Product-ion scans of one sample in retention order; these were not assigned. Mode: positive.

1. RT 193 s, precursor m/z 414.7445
100.083 : 10000
104.042 : 4712
121.038 : 2991
126.996 : 1354
137.108 : 3821
182.043 : 7529
258.193 : 2328
331.138 : 5547
332.141 : 1365
359.134 : 4380

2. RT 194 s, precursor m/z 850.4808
412.161 : 144
466.173 : 160
484.185 : 537
485.188 : 143
593.277 : 1075
594.280 : 363
611.288 : 310
696.342 : 361
697.346 : 148
850.481 : 10000

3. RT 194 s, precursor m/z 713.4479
210.133 : 546
262.129 : 291
280.102 : 160
359.185 : 2542
360.191 : 421
459.243 : 2500
460.244 : 758
586.346 : 982
587.347 : 232
713.448 : 10000

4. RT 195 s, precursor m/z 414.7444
100.083 : 10000
104.042 : 4878
121.038 : 2805
137.108 : 3621
182.043 : 7344
182.097 : 1504
258.192 : 2192
331.138 : 5601
332.142 : 1313
359.133 : 4268

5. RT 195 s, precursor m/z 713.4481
210.131 : 641
262.128 : 161
359.186 : 2430
360.188 : 582
459.242 : 2404
460.247 : 644
461.249 : 132
586.346 : 815
587.347 : 271
713.447 : 10000

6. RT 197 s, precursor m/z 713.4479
210.131 : 543
262.127 : 211
359.187 : 2644
360.188 : 536
459.243 : 2766
460.245 : 733
461.248 : 169
586.346 : 987
587.350 : 294
713.447 : 10000

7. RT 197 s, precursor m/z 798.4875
104.042 : 2854
156.079 : 6338
213.142 : 2864
258.192 : 8311
329.123 : 3140
385.299 : 5522
414.178 : 7637
541.282 : 10000
542.285 : 3467
798.485 : 3230

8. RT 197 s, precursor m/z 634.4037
248.111 : 781
262.128 : 956
348.169 : 817
362.185 : 1039
380.197 : 753
394.213 : 760
475.274 : 807
507.303 : 677
602.375 : 857
634.404 : 10000

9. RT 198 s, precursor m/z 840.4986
156.079 : 4651
213.142 : 2627
270.193 : 3071
359.134 : 2554
397.299 : 10000
398.304 : 2308
444.191 : 6611
445.193 : 1886
571.293 : 3870
840.498 : 2253

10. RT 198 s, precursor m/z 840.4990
156.079 : 4690
213.142 : 2852
270.193 : 3281
359.134 : 2744
397.299 : 10000
398.303 : 2637
444.190 : 6924
445.193 : 1833
571.294 : 3835
840.499 : 2410

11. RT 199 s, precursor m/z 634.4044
248.111 : 762
262.127 : 1069
348.169 : 940
362.185 : 1112
380.197 : 633
394.213 : 968
475.274 : 689
507.302 : 829
602.377 : 1015
634.404 : 10000

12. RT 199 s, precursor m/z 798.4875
104.042 : 4456
156.079 : 5942
213.141 : 3306
258.192 : 9258
329.122 : 3899
385.299 : 5918
414.178 : 9287
541.282 : 10000
542.287 : 3906
798.485 : 3838

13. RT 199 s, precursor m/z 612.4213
100.083 : 781
185.060 : 601
196.114 : 5166
197.118 : 948
210.131 : 10000
211.134 : 1306
262.127 : 1020
312.169 : 1185
362.186 : 1714
489.290 : 673

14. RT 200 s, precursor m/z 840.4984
156.079 : 4751
213.142 : 2568
270.193 : 3379
359.134 : 2849
397.299 : 10000
398.302 : 2561
444.190 : 6777
445.193 : 1906
571.293 : 3857
840.498 : 2222

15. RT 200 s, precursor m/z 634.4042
210.131 : 717
248.111 : 646
262.127 : 1512
362.185 : 1221
380.198 : 688
394.213 : 1091
475.274 : 729
507.301 : 668
602.378 : 855
634.404 : 10000

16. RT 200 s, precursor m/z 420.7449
100.083 : 10000
116.043 : 3970
121.038 : 1699
137.108 : 1876
182.044 : 4124
243.154 : 1790
270.193 : 2542
331.137 : 3784
359.135 : 2189
397.300 : 2139

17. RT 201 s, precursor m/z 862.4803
412.160 : 129
444.191 : 119
537.248 : 102
593.278 : 724
594.281 : 222
708.343 : 681
709.347 : 226
710.355 : 103
860.497 : 128
862.481 : 10000

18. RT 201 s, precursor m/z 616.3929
196.114 : 1208
197.117 : 851
210.131 : 2856
211.135 : 1097
262.127 : 3142
362.185 : 5728
363.189 : 1160
489.290 : 1602
540.005 : 1196
616.393 : 10000

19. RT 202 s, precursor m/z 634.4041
210.131 : 714
262.128 : 1577
348.168 : 603
352.164 : 618
362.185 : 1378
394.212 : 1191
475.274 : 790
507.301 : 594
602.376 : 842
634.404 : 10000

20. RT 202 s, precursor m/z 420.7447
100.083 : 10000
116.043 : 3105
121.038 : 1665
137.109 : 1747
182.043 : 2935
243.154 : 1637
270.193 : 1166
331.138 : 2729
359.135 : 1652
397.300 : 2400

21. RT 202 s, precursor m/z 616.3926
196.115 : 681
210.131 : 1970
211.134 : 890
262.128 : 3306
362.186 : 5508
363.189 : 1195
489.290 : 1772
490.293 : 571
540.004 : 966
616.393 : 10000

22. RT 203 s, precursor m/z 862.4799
156.079 : 173
182.098 : 129
210.129 : 140
444.190 : 201
593.275 : 771
594.275 : 148
708.340 : 652
709.345 : 258
860.487 : 384
862.480 : 10000

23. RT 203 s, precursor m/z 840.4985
156.079 : 5342
213.142 : 2671
270.193 : 3657
359.134 : 3015
397.299 : 10000
398.302 : 2727
444.190 : 7397
445.193 : 2118
571.293 : 4104
840.497 : 2512

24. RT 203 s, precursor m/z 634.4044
210.131 : 638
225.058 : 765
248.111 : 696
262.127 : 1416
352.164 : 716
362.187 : 1181
394.213 : 1130
475.274 : 814
602.377 : 1001
634.404 : 10000

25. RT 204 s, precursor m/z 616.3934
210.131 : 1164
211.134 : 380
262.127 : 3145
263.131 : 467
362.186 : 5405
363.189 : 1109
489.290 : 1781
490.293 : 543
540.003 : 500
616.393 : 10000

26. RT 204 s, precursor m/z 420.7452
100.083 : 10000
102.062 : 3154
114.101 : 2139
116.043 : 3250
121.038 : 2732
182.043 : 4644
243.154 : 2056
331.139 : 3630
397.300 : 2327
418.303 : 2703

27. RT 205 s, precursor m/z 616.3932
210.131 : 833
232.115 : 206
262.127 : 3560
263.130 : 552
362.186 : 6499
363.189 : 1343
489.290 : 1940
490.294 : 553
540.005 : 295
616.393 : 10000

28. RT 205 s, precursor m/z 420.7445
100.083 : 10000
102.062 : 2900
116.043 : 3440
120.075 : 2067
121.037 : 2057
182.043 : 3140
331.139 : 3552
359.134 : 2008
397.298 : 2042
418.302 : 2744

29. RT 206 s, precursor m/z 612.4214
196.114 : 996
210.131 : 2352
211.134 : 334
262.127 : 5488
263.130 : 465
312.170 : 581
362.186 : 10000
363.189 : 910
489.290 : 3259
490.294 : 363

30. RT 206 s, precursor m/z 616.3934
210.131 : 591
232.115 : 214
262.128 : 3667
263.130 : 587
362.186 : 6562
363.189 : 1455
489.290 : 1819
490.293 : 564
616.393 : 10000

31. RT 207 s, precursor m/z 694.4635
145.063 : 1548
156.116 : 2639
168.078 : 723
210.130 : 2152
250.127 : 892
268.139 : 920
300.203 : 729
322.188 : 2006
395.246 : 920
694.463 : 10000

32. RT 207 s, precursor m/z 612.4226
210.132 : 1304
262.128 : 5459
263.131 : 373
362.186 : 10000
363.189 : 919
377.234 : 318
489.290 : 3384
490.294 : 422

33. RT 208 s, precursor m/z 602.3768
262.128 : 1533
351.180 : 405
362.186 : 2932
363.187 : 486
475.274 : 9966
476.278 : 2900
477.281 : 364
530.317 : 493
602.377 : 10000

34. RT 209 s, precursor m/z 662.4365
141.027 : 886
144.078 : 1554
168.078 : 958
250.127 : 1749
268.138 : 1158
268.176 : 2971
290.161 : 1692
395.244 : 1648
562.382 : 568
662.436 : 10000

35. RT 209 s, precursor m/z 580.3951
98.031 : 4072
146.094 : 2166
198.094 : 3806
283.189 : 10000
311.184 : 3459
323.223 : 2573
407.284 : 4697
435.280 : 5273
453.291 : 2452
580.395 : 3098

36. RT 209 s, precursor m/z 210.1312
68.999 : 625
100.083 : 1664
108.053 : 439
122.070 : 605
138.067 : 2216
152.085 : 449
166.065 : 10000
167.068 : 829
180.081 : 1093
210.131 : 1674

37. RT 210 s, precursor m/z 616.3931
210.131 : 503
232.114 : 183
262.128 : 3306
263.131 : 509
362.186 : 5894
363.189 : 1252
377.234 : 177
489.290 : 1777
490.293 : 546
616.393 : 10000

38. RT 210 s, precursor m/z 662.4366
141.028 : 717
144.078 : 1844
168.079 : 858
250.126 : 1915
268.138 : 1321
268.177 : 3289
290.161 : 1678
395.244 : 1609
562.382 : 667
662.436 : 10000

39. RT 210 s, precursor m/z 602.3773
262.127 : 1410
351.179 : 388
362.186 : 2661
363.189 : 637
475.274 : 10000
476.277 : 2986
477.278 : 434
530.317 : 461
602.377 : 9434

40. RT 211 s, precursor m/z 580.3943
98.031 : 4629
100.083 : 2410
198.094 : 3503
283.189 : 10000
311.186 : 4062
323.222 : 2443
407.285 : 4644
435.280 : 5459
453.291 : 2308
580.395 : 2664

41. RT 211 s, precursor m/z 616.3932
210.131 : 632
232.115 : 217
262.128 : 3777
263.131 : 612
362.186 : 7104
363.189 : 1571
489.290 : 1948
490.293 : 575
616.393 : 10000

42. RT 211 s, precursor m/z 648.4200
210.131 : 656
262.127 : 1973
294.155 : 535
362.186 : 1825
394.213 : 1760
395.217 : 376
489.290 : 809
521.317 : 867
616.392 : 617
648.420 : 10000

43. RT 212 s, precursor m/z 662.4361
141.028 : 783
144.078 : 1851
168.078 : 974
250.127 : 1959
268.139 : 1477
268.177 : 3259
290.161 : 1611
395.245 : 1572
562.382 : 682
662.436 : 10000

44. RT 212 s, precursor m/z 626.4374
210.131 : 10000
211.134 : 1371
623.031 : 1153
624.033 : 343

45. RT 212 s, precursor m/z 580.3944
98.030 : 5029
100.083 : 2343
198.094 : 4907
283.189 : 10000
311.185 : 3594
323.221 : 2106
407.284 : 4565
435.279 : 5894
453.289 : 2209
580.393 : 3750

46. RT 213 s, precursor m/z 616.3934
210.131 : 605
262.128 : 3672
263.131 : 580
362.186 : 6880
363.189 : 1456
489.290 : 1893
490.293 : 575
616.393 : 10000

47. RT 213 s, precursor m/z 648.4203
210.131 : 628
262.128 : 2166
294.156 : 521
362.186 : 1818
363.189 : 399
394.213 : 1813
489.291 : 812
521.317 : 908
616.394 : 611
648.420 : 10000

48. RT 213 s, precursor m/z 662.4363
141.028 : 811
144.078 : 1777
168.078 : 1070
250.126 : 1904
268.138 : 1234
268.178 : 3132
269.180 : 720
290.160 : 1614
395.245 : 1865
662.435 : 10000

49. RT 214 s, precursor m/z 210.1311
98.069 : 319
100.084 : 1036
122.071 : 376
138.067 : 2939
139.070 : 321
152.086 : 420
166.065 : 10000
167.068 : 673
180.084 : 526
210.131 : 1129

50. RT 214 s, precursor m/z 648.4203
210.131 : 646
262.127 : 2164
294.155 : 504
362.185 : 1956
394.213 : 1943
395.216 : 410
489.290 : 794
521.317 : 934
616.393 : 698
648.420 : 10000

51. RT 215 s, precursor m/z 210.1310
68.999 : 879
98.066 : 436
100.083 : 896
122.070 : 779
138.067 : 3616
166.065 : 10000
167.067 : 746
180.084 : 614
181.087 : 304
210.131 : 1144

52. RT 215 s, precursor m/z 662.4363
141.027 : 786
144.078 : 1625
168.078 : 905
250.127 : 1915
268.138 : 1265
268.177 : 3254
290.160 : 1613
395.245 : 1691
562.382 : 701
662.436 : 10000

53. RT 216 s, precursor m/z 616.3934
210.131 : 616
262.127 : 3665
263.131 : 566
362.185 : 6982
363.189 : 1504
489.290 : 1908
490.293 : 565
616.393 : 10000

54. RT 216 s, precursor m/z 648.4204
210.131 : 647
262.127 : 2103
294.155 : 595
362.186 : 1924
394.213 : 1870
395.217 : 418
489.290 : 815
521.317 : 856
616.393 : 645
648.420 : 10000

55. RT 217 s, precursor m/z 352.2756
83.054 : 1761
107.058 : 755
112.084 : 3738
121.074 : 1447
140.083 : 8574
141.086 : 654
158.095 : 10000
159.098 : 1019
177.144 : 859
352.276 : 704

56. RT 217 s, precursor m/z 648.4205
210.131 : 745
262.127 : 2617
294.156 : 559
362.186 : 2443
394.213 : 2238
395.217 : 511
489.291 : 858
521.318 : 964
616.394 : 716
648.420 : 10000

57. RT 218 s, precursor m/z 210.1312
98.067 : 730
100.083 : 470
122.070 : 548
138.066 : 2220
139.070 : 604
166.065 : 10000
167.068 : 755
180.082 : 999
181.087 : 420
210.131 : 1259

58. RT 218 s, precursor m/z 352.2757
83.054 : 1477
107.055 : 807
112.084 : 3972
121.075 : 1192
140.082 : 9561
158.095 : 10000
159.099 : 687
177.143 : 1124
195.155 : 742
352.273 : 964

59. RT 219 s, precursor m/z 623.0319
210.131 : 10000
211.134 : 871
393.964 : 334
475.989 : 365
477.985 : 597
540.004 : 1594
558.015 : 499
623.032 : 1742

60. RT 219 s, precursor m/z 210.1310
98.068 : 591
100.083 : 1427
122.070 : 700
138.067 : 4568
152.089 : 358
166.065 : 10000
167.067 : 327
180.081 : 926
181.088 : 327
210.130 : 1254

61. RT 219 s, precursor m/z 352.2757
83.054 : 1736
107.058 : 864
112.084 : 4041
121.074 : 1349
140.083 : 10000
141.088 : 1032
158.095 : 8984
159.100 : 722
177.143 : 716
352.275 : 1338

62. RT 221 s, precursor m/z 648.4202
210.131 : 809
262.128 : 2603
294.156 : 579
362.186 : 2573
363.189 : 546
394.213 : 2223
489.290 : 1001
521.318 : 944
616.393 : 892
648.420 : 10000

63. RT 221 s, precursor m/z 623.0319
210.131 : 10000
211.134 : 858
477.985 : 316
540.004 : 809
623.032 : 1066

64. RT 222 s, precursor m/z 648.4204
210.131 : 837
262.128 : 2708
294.156 : 575
362.186 : 2715
363.189 : 565
394.213 : 2228
489.290 : 1084
521.317 : 947
616.393 : 953
648.420 : 10000

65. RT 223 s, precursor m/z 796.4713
114.064 : 1505
142.062 : 6890
168.081 : 2384
199.126 : 2373
467.268 : 1764
495.264 : 4583
580.320 : 3696
683.387 : 2096
693.406 : 1649
796.470 : 10000

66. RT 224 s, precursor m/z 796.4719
142.062 : 5474
168.080 : 2147
199.125 : 2849
467.270 : 2651
495.266 : 4746
496.271 : 2023
580.318 : 2778
683.386 : 2368
693.408 : 2083
796.473 : 10000

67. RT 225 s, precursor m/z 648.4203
210.131 : 865
262.128 : 2791
294.156 : 571
362.186 : 2844
363.189 : 586
394.213 : 2272
489.290 : 1087
521.317 : 939
616.393 : 918
648.420 : 10000

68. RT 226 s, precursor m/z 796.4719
142.062 : 4631
168.080 : 2180
199.124 : 3440
467.269 : 2208
495.265 : 4287
566.302 : 1843
580.319 : 2404
683.386 : 1868
693.408 : 1740
796.469 : 10000

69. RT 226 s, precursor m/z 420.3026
114.100 : 422
374.259 : 9473
375.261 : 2350
420.303 : 10000

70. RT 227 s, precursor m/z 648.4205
210.131 : 863
262.127 : 2773
294.156 : 561
362.186 : 2751
363.189 : 587
394.213 : 2264
489.290 : 1078
521.317 : 974
616.393 : 878
648.420 : 10000

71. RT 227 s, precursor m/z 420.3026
114.100 : 518
180.078 : 355
195.082 : 319
248.183 : 651
374.259 : 9619
375.262 : 2898
376.267 : 362
420.303 : 10000

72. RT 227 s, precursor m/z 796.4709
142.062 : 4294
156.079 : 1742
168.080 : 2061
199.126 : 7178
467.268 : 3477
495.265 : 6143
496.265 : 2249
580.321 : 2367
693.405 : 2273
796.472 : 10000

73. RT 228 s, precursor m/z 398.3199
111.089 : 1055
128.081 : 798
142.099 : 3191
156.116 : 2554
157.122 : 573
170.132 : 2852
177.144 : 1115
195.154 : 801
226.200 : 10000
227.205 : 1122

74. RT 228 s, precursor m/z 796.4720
128.081 : 2332
142.062 : 3508
156.080 : 3203
168.080 : 2515
199.125 : 9893
467.269 : 3430
495.263 : 6743
580.320 : 2385
693.409 : 2686
796.470 : 10000

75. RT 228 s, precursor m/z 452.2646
120.075 : 1864
348.282 : 886
384.259 : 10000
385.262 : 2705
386.256 : 3091
398.275 : 3174
399.279 : 908
400.272 : 1064
416.285 : 963
420.237 : 963

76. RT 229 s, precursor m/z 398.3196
97.072 : 1306
114.061 : 814
127.052 : 756
142.098 : 2412
156.115 : 3042
170.133 : 2622
177.143 : 1262
195.153 : 780
226.200 : 10000
227.204 : 945

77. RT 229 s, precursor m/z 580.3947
196.114 : 7310
210.131 : 10000
211.133 : 1183
292.124 : 1777
421.234 : 917
493.252 : 942
494.265 : 2473
495.264 : 712
553.279 : 2375
554.278 : 860

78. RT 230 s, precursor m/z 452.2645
120.075 : 1896
348.280 : 1421
384.259 : 10000
385.263 : 2477
386.255 : 2610
398.277 : 3262
399.279 : 1042
400.276 : 1041
416.286 : 1010
420.235 : 842

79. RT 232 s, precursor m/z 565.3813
141.028 : 2949
168.078 : 3264
196.077 : 829
250.127 : 4287
268.138 : 2522
341.169 : 994
395.244 : 2078
465.324 : 956
563.353 : 3979
565.381 : 10000

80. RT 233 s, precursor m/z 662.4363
210.131 : 702
262.128 : 2264
308.172 : 573
362.186 : 1859
408.230 : 2142
409.232 : 475
489.290 : 744
535.334 : 829
616.393 : 606
662.436 : 10000

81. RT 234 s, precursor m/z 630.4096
210.131 : 1014
211.134 : 554
224.148 : 540
262.127 : 3469
263.131 : 606
376.202 : 4438
377.206 : 837
503.306 : 1495
504.308 : 500
630.409 : 10000

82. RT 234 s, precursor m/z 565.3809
141.028 : 2810
168.078 : 3132
178.064 : 1166
196.075 : 895
250.126 : 6294
268.139 : 2656
341.170 : 1927
395.245 : 3208
563.355 : 1685
565.380 : 10000

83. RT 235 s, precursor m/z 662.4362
210.131 : 702
262.128 : 2357
308.172 : 594
362.186 : 1925
408.229 : 2135
409.233 : 500
489.290 : 770
535.333 : 922
616.393 : 619
662.436 : 10000

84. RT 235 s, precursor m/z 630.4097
210.131 : 709
224.148 : 474
262.127 : 3376
263.131 : 497
362.187 : 470
376.203 : 4827
377.206 : 894
503.307 : 1650
504.311 : 441
630.409 : 10000

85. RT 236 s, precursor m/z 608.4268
100.083 : 608
156.115 : 464
157.063 : 372
166.064 : 398
185.060 : 391
210.131 : 1854
224.148 : 10000
225.151 : 1536
312.170 : 778

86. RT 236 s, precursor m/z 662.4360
210.131 : 739
262.128 : 2500
308.172 : 554
362.186 : 2139
408.229 : 2365
409.233 : 540
489.290 : 833
535.333 : 938
616.392 : 645
662.436 : 10000

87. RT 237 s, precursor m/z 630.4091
210.131 : 587
224.148 : 549
262.127 : 3062
263.132 : 480
362.183 : 338
376.202 : 4856
377.205 : 911
503.306 : 1666
504.308 : 487
630.409 : 10000

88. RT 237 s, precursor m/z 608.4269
100.083 : 486
156.116 : 370
157.064 : 310
166.064 : 374
185.061 : 461
210.131 : 1476
224.148 : 10000
225.151 : 1389
312.169 : 1154

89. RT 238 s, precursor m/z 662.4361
210.131 : 794
262.127 : 2529
308.172 : 577
362.185 : 2056
408.230 : 2299
409.233 : 545
489.290 : 834
535.333 : 948
616.393 : 656
662.436 : 10000

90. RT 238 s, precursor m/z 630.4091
210.130 : 466
224.148 : 468
262.127 : 3101
263.130 : 532
362.186 : 410
376.202 : 4946
377.205 : 1113
503.306 : 1365
504.308 : 428
630.409 : 10000

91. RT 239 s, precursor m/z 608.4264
100.083 : 712
156.116 : 374
166.065 : 381
185.062 : 445
210.131 : 1678
224.148 : 10000
225.152 : 1481
312.169 : 959

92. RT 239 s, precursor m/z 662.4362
210.131 : 773
262.128 : 2479
308.172 : 602
362.185 : 1998
408.230 : 2311
409.233 : 497
489.290 : 818
535.333 : 961
616.393 : 648
662.436 : 10000

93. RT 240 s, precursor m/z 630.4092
210.131 : 452
224.149 : 573
262.127 : 3772
263.130 : 603
328.165 : 429
362.184 : 465
376.202 : 5488
377.204 : 1124
503.306 : 1713
630.409 : 10000

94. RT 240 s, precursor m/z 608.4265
100.083 : 699
156.116 : 416
157.063 : 303
166.064 : 366
185.060 : 389
210.131 : 2087
211.135 : 302
224.148 : 10000
225.151 : 1506
312.171 : 956

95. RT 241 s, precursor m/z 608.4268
100.083 : 729
156.116 : 503
157.063 : 323
166.065 : 359
185.061 : 413
210.131 : 3459
211.134 : 437
224.148 : 10000
225.151 : 1536
312.169 : 1078

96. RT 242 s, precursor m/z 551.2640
460.223 : 244
461.228 : 229
463.206 : 377
521.248 : 698
523.270 : 574
524.270 : 294
533.254 : 2373
534.255 : 790
549.250 : 1240
551.263 : 10000

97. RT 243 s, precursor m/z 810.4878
128.081 : 2522
156.079 : 7627
182.098 : 3960
213.142 : 3108
467.268 : 1964
495.263 : 5605
580.319 : 3704
683.384 : 3154
707.423 : 1749
810.485 : 10000

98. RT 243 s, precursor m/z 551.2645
266.123 : 468
299.185 : 457
461.225 : 468
493.257 : 448
521.257 : 744
523.266 : 886
533.255 : 1725
534.255 : 428
549.246 : 3242
551.262 : 10000

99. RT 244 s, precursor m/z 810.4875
128.081 : 2083
156.079 : 6860
182.097 : 3730
213.142 : 2627
467.269 : 2058
495.264 : 5220
496.266 : 1686
580.319 : 3311
683.385 : 2930
810.487 : 10000

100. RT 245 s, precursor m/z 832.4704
535.257 : 193
548.291 : 244
602.304 : 296
620.314 : 792
621.319 : 346
729.405 : 1520
730.410 : 681
731.407 : 247
747.416 : 326
832.469 : 10000

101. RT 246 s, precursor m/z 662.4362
210.131 : 831
262.128 : 2532
308.172 : 589
362.186 : 2446
380.197 : 541
408.229 : 2235
489.290 : 966
535.333 : 970
616.394 : 869
662.436 : 10000

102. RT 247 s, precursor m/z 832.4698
535.260 : 307
548.289 : 289
602.302 : 272
620.313 : 930
621.317 : 381
729.404 : 1692
730.407 : 739
731.410 : 216
747.415 : 342
832.469 : 10000

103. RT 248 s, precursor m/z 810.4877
128.081 : 2278
156.079 : 6895
182.098 : 3987
213.142 : 2754
467.268 : 2291
495.264 : 5435
496.268 : 1832
580.320 : 3687
683.385 : 3049
810.487 : 10000

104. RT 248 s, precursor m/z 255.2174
69.036 : 6348
81.038 : 5918
83.054 : 7178
93.039 : 9316
95.056 : 7837
97.035 : 8267
107.057 : 10000
121.075 : 9570
135.093 : 9556
149.109 : 7178

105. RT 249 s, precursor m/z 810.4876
128.081 : 2111
156.079 : 6704
182.098 : 3550
213.142 : 2751
467.269 : 2177
495.264 : 5215
496.267 : 1688
580.320 : 3662
683.385 : 2830
810.488 : 10000

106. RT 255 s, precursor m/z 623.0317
331.944 : 815
393.964 : 1504
413.971 : 1133
415.966 : 1054
455.983 : 1358
475.990 : 1609
477.985 : 2974
540.004 : 7891
558.015 : 2586
623.032 : 10000

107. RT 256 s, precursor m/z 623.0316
331.944 : 1314
393.964 : 2174
413.971 : 1429
415.967 : 1370
455.983 : 1965
475.990 : 2140
477.985 : 3579
540.004 : 9353
558.014 : 3186
623.032 : 10000

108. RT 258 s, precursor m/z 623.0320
331.944 : 1061
393.964 : 2221
413.971 : 1336
415.966 : 1259
455.983 : 1807
475.990 : 1935
477.984 : 3358
540.004 : 9358
558.016 : 3078
623.032 : 10000

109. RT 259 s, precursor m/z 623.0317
331.944 : 1092
393.964 : 2049
413.971 : 1381
415.967 : 1277
455.983 : 1926
475.989 : 1786
477.986 : 3327
540.004 : 8854
558.015 : 2854
623.032 : 10000

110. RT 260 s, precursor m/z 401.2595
191.085 : 152
201.075 : 164
207.117 : 384
272.162 : 152
274.170 : 190
288.194 : 713
289.200 : 165
364.313 : 201
399.242 : 2224
401.258 : 10000

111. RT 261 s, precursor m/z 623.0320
331.945 : 1028
393.963 : 2000
413.970 : 1366
415.967 : 1237
455.983 : 1784
475.990 : 2091
477.986 : 3347
540.004 : 8908
558.015 : 3037
623.032 : 10000

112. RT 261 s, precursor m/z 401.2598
191.085 : 202
207.118 : 574
257.170 : 311
272.160 : 213
288.193 : 549
343.180 : 210
361.195 : 178
364.312 : 183
399.244 : 1700
401.260 : 10000

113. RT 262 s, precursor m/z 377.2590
83.054 : 524
93.040 : 619
105.042 : 649
107.059 : 416
135.056 : 724
145.077 : 652
171.095 : 696
184.113 : 504
375.241 : 5273
377.259 : 10000

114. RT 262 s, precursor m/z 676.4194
100.083 : 516
182.133 : 662
210.131 : 1188
262.128 : 625
376.203 : 518
383.283 : 1083
405.266 : 496
422.246 : 559
493.286 : 865
676.417 : 10000

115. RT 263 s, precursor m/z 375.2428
105.043 : 600
171.094 : 347
335.156 : 277
375.242 : 10000

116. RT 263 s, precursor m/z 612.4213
84.997 : 2969
100.083 : 3142
156.116 : 3315
157.063 : 2771
185.061 : 4351
284.173 : 983
312.170 : 10000
313.172 : 1786
609.271 : 1041
610.273 : 816

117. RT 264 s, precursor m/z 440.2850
133.076 : 304
151.052 : 428
251.111 : 320
404.307 : 10000
405.307 : 2476
406.314 : 436
440.285 : 6416

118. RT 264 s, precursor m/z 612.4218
84.997 : 3718
100.083 : 3345
156.116 : 3113
157.064 : 3567
185.061 : 4126
284.172 : 1250
312.169 : 10000
313.173 : 1943
609.269 : 1459
610.273 : 989

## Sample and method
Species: Moorena bouillonii
Acquired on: impact HD
This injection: extract: dichloromethane-methanol (2:1); shrimp association: shrimp; material: cyanobacterial biomass; latitude and longitude as deposited: 5.90 N, 162.12 W; setting: Palmyra Atoll
Project: Moorena bouillonii extracts
